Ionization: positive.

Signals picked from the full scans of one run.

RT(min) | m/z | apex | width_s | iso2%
3.81 | 1214.175 | 1.0e2 | 4 | -
3.82 | 579.117 | 1.7e2 | 4 | -
3.82 | 406.157 | 1.2e2 | 9 | -
3.86 | 408.173 | 1.1e2 | 2 | -
3.87 | 581.126 | 5.1e3 | 3 | -
3.89 | 1145.269 | 1.2e2 | 3 | -
3.90 | 566.144 | 1.8e3 | 3 | 6
3.90 | 1129.269 | 7.6e1 | 2 | -
3.91 | 547.135 | 1.5e2 | 4 | -
3.92 | 209.149 | 1.5e2 | 3 | -
3.92 | 233.084 | 9.3e1 | 3 | -
3.92 | 723.064 | 7.9e1 | 3 | -
3.94 | 612.148 | 2.8e3 | 3 | -
3.94 | 449.098 | 2.4e2 | 3 | -
3.94 | 610.138 | 2.2e2 | 4 | -
3.94 | 664.056 | 1.6e2 | 3 | 30
3.94 | 1221.284 | 1.4e2 | 2 | -
3.94 | 609.130 | 1.0e2 | 4 | -
3.94 | 1274.203 | 8.2e1 | 2 | 40
3.95 | 515.128 | 1.3e2 | 2 | -
3.98 | 727.192 | 2.4e2 | 2 | -
4.00 | 291.170 | 9.9e1 | 3 | -
4.01 | 595.150 | 2.6e2 | 3 | -
4.03 | 337.041 | 1.3e3 | 3 | -
4.03 | 338.052 | 2.9e2 | 5 | -
4.03 | 355.060 | 2.6e2 | 5 | -
4.03 | 339.066 | 8.3e1 | 3 | -
4.04 | 653.294 | 1.3e2 | 3 | -
4.05 | 272.110 | 7.5e1 | 3 | -
4.07 | 547.130 | 4.3e2 | 3 | -
4.07 | 1693.411 | 3.4e2 | 2 | -
4.07 | 1129.276 | 3.2e2 | 4 | 30
4.07 | 1182.186 | 1.1e2 | 2 | -
4.08 | 566.143 | 4.0e3 | 4 | 4
4.08 | 565.706 | 1.2e2 | 2 | -
4.09 | 727.191 | 1.1e2 | 3 | -
4.09 | 957.111 | 8.4e1 | 4 | -
4.10 | 341.078 | 1.2e2 | 4 | -
4.11 | 340.067 | 6.7e2 | 4 | -
4.11 | 730.025 | 1.5e2 | 4 | -
